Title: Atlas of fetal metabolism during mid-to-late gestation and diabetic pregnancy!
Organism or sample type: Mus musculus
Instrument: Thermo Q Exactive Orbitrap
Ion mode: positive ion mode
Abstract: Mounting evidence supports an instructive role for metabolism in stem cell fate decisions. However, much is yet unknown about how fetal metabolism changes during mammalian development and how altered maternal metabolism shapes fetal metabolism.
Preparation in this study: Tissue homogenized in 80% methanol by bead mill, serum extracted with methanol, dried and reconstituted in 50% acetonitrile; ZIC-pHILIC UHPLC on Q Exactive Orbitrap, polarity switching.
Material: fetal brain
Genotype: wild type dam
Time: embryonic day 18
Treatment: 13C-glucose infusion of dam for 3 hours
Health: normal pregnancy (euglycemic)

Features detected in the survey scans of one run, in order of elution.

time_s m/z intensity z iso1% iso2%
426 231.1445 3.8e5 - - -
426 104.1071 3.1e5 - - -
426 184.0726 2.6e5 - - -
426 283.1090 2.2e5 - - -
429 126.0217 1.0e8 1 2 5
429 251.0357 3.2e7 1 4 9
429 143.0480 7.4e6 1 3 5
429 376.0496 6.7e6 1 8 14
429 501.0639 3.2e6 1 10 18
429 108.0114 3.0e6 - - -
429 626.0783 2.2e6 1 19 22
429 518.0904 1.6e6 1 12 23
429 132.0347 1.6e6 - - -
429 393.0761 1.4e6 1 15 13
429 259.1066 7.4e5 - - -
429 127.0210 7.3e5 - - -
429 257.9956 6.1e5 - - -
429 92.0615 4.4e5 - - -
429 643.1045 3.3e5 - - -
429 258.0826 2.5e5 - - -
429 876.1065 2.2e5 - - -
432 133.0734 7.7e6 - - -
432 132.0692 3.5e6 - - -
432 126.0374 7.7e5 - - -
432 258.1571 6.8e5 - - -
432 126.0169 6.7e5 - - -
432 148.0032 5.8e5 - - -
432 126.0179 5.4e5 - - -
432 258.0669 5.1e5 - - -
432 257.0791 4.2e5 - - -
432 126.0409 3.8e5 - - -
432 468.1072 3.4e5 - - -
432 127.0188 2.8e5 - - -
432 252.0337 2.6e5 - - -
432 751.0920 2.4e5 - - -
435 132.0709 6.5e6 - - -
435 215.0687 5.7e6 1 15 7
435 389.1778 4.7e6 1 13 -
435 149.0826 2.6e6 - - -
435 93.0652 2.0e6 - - -
435 465.0970 1.6e6 1 17 -
435 218.0788 1.5e6 - - -
435 132.0890 1.0e6 - - -
435 125.9847 7.2e5 - - -
435 126.0071 7.1e5 - - -
435 590.1108 6.2e5 - - -
435 126.0384 5.8e5 - - -
435 715.1252 2.9e5 - - -
435 301.1259 2.8e5 - - -
438 147.0758 2.9e7 - - -
438 90.0552 8.7e6 1 11 7
438 132.0934 8.6e6 1 5 -
438 132.1179 3.8e6 - - -
438 132.0690 2.5e6 - - -
438 132.0636 1.2e6 - - -
438 507.1197 4.1e5 - - -
438 522.1181 3.7e5 - - -
438 257.0904 3.0e5 - - -
438 272.0898 2.3e5 - - -
441 132.0763 1.1e9 1 0 -
441 133.0795 5.2e7 1 2 1
441 263.1451 3.3e7 1 8 1
441 264.1420 6.2e5 - - -
441 72.0555 4.7e5 - - -
444 133.0734 1.2e7 1 5 -
444 132.0593 8.2e6 1 4 3
444 132.0714 7.0e6 - - -
444 132.0915 6.6e6 1 6 -
444 87.0787 4.5e5 - - -
444 235.0408 3.3e5 - - -
444 789.1271 2.8e5 - - -
444 263.1307 2.6e5 - - -
447 132.0357 6.1e6 1 5 -
447 132.0830 3.2e6 - - -
447 664.1138 2.8e6 1 30 10
447 348.0686 1.6e6 1 13 -
447 343.1628 8.1e5 1 15 -
447 361.1637 2.2e5 - - -
450 132.0957 4.8e6 - - -
450 114.0661 2.5e6 1 6 -
450 110.0270 1.3e6 - - -
450 230.0948 8.7e5 - - -
450 278.1448 4.7e5 1 29 -
450 217.1285 3.5e5 - - -
450 147.0562 3.0e5 - - -
450 147.0282 2.5e5 - - -
450 129.0656 2.3e5 - - -
453 147.0758 5.6e7 1 16 16
453 130.0498 8.3e6 1 16 -
453 132.1162 5.0e6 1 5 -
453 133.0603 2.4e6 1 10 -
453 132.0375 2.4e6 - - -
453 132.0656 2.0e6 - - -
453 132.0980 1.4e6 - - -
453 132.0874 1.3e6 - - -
453 332.5605 1.0e6 2 30 -
453 151.0894 7.2e5 - - -
453 293.1441 4.9e5 1 25 -
456 150.0859 2.6e6 - - -
456 148.0730 4.9e5 - - -
456 190.1178 4.8e5 - - -
456 147.0698 3.6e5 - - -
456 147.0572 3.1e5 - - -
456 433.1041 2.9e5 - - -
459 104.0707 9.5e6 - - -
459 146.0919 7.0e5 - - -
459 473.1180 2.5e5 - - -
462 308.0897 1.8e7 1 11 4
462 151.0699 1.3e6 - - -
462 278.1237 7.3e5 - - -
462 170.0918 5.3e5 - - -
462 330.0715 2.8e5 - - -
462 160.1075 2.6e5 - - -
465 446.1849 1.0e6 1 16 -
465 106.0499 1.0e6 - - -
465 288.0736 2.7e5 - - -
468 146.1171 2.0e6 - - -
468 491.1552 1.1e6 1 20 -
468 190.0702 5.3e5 - - -
468 104.0591 5.1e5 - - -
468 148.1238 5.1e5 - - -
468 104.0667 3.5e5 - - -
468 104.0421 3.4e5 - - -
468 104.0985 2.6e5 - - -
468 104.0844 2.3e5 - - -
471 105.0740 9.9e6 1 2 19
471 106.0773 8.5e6 1 15 3
471 216.0624 7.2e6 1 6 -
471 87.0443 3.7e6 - - -
471 86.0603 3.1e6 1 14 13
471 315.1569 1.7e6 1 23 14
471 315.1418 1.1e6 1 11 -
471 184.0977 1.0e6 - - -
471 184.1374 6.2e5 - - -
471 88.0477 6.0e5 - - -
471 104.0743 4.5e5 - - -
471 89.0510 4.4e5 - - -
473 184.0660 3.5e6 - - -
473 184.0642 3.0e6 - - -
473 399.1276 1.7e6 1 13 -
473 184.0805 1.7e6 - - -
473 184.0077 8.8e5 - - -
473 184.0556 8.0e5 - - -
473 124.9992 3.9e5 - - -
473 104.0736 3.7e5 - - -
473 104.0824 3.6e5 1 14 14
473 98.9836 2.8e5 - - -
473 104.0429 2.7e5 - - -
473 104.0609 2.6e5 - - -
473 105.0677 2.3e5 - - -
473 198.0519 2.2e5 - - -
476 184.0726 3.9e8 1 6 1
476 367.1379 3.3e7 1 11 2
476 148.0599 2.8e7 - - -
476 150.0666 1.2e7 - - -
476 149.0633 1.0e7 - - -
476 151.0700 3.6e6 - - -
476 87.0443 3.0e6 - - -
476 185.0701 1.3e6 - - -
476 152.0734 1.3e6 - - -
476 134.0443 1.1e6 - - -
476 102.0551 2.8e5 - - -
476 153.0766 2.6e5 - - -
476 339.1065 2.6e5 - - -
479 184.0815 2.6e6 - - -
479 184.0458 2.2e6 1 6 -
479 184.1399 1.6e6 - - -
479 395.1595 1.0e6 1 13 -
479 76.0397 9.1e5 - - -
479 184.0841 8.4e5 - - -
479 184.0945 5.0e5 - - -
479 184.0032 3.8e5 1 17 -
479 550.2034 3.4e5 - - -
479 104.0839 2.3e5 - - -
482 184.0385 6.8e5 - - -
482 427.1045 3.4e5 - - -
482 389.1197 2.3e5 - - -
486 359.1673 5.4e5 1 15 -
489 176.0549 1.8e7 1 8 1
489 176.1025 1.1e7 1 10 3
489 118.0610 2.2e6 1 4 -
489 158.0443 2.2e6 1 6 -
489 159.0759 1.6e6 1 11 -
489 162.0756 8.0e5 1 7 54
489 206.0547 6.4e5 - - -
489 381.1017 4.2e5 - - -
489 184.1077 3.9e5 - - -
489 137.0543 2.7e5 - - -
489 168.0432 2.2e5 - - -
492 134.0444 6.2e6 1 18 11
492 399.1429 4.1e6 1 18 4
492 198.0365 3.3e5 - - -
492 245.1122 3.1e5 1 18 10
498 489.1127 2.8e6 1 16 4
498 190.0467 3.0e5 1 15 10
498 245.0601 2.6e5 2 16 -
501 173.0205 2.3e6 1 15 10
501 176.0307 5.6e5 - - -
501 356.0855 2.9e5 1 23 13
507 262.0496 1.5e6 1 3 -
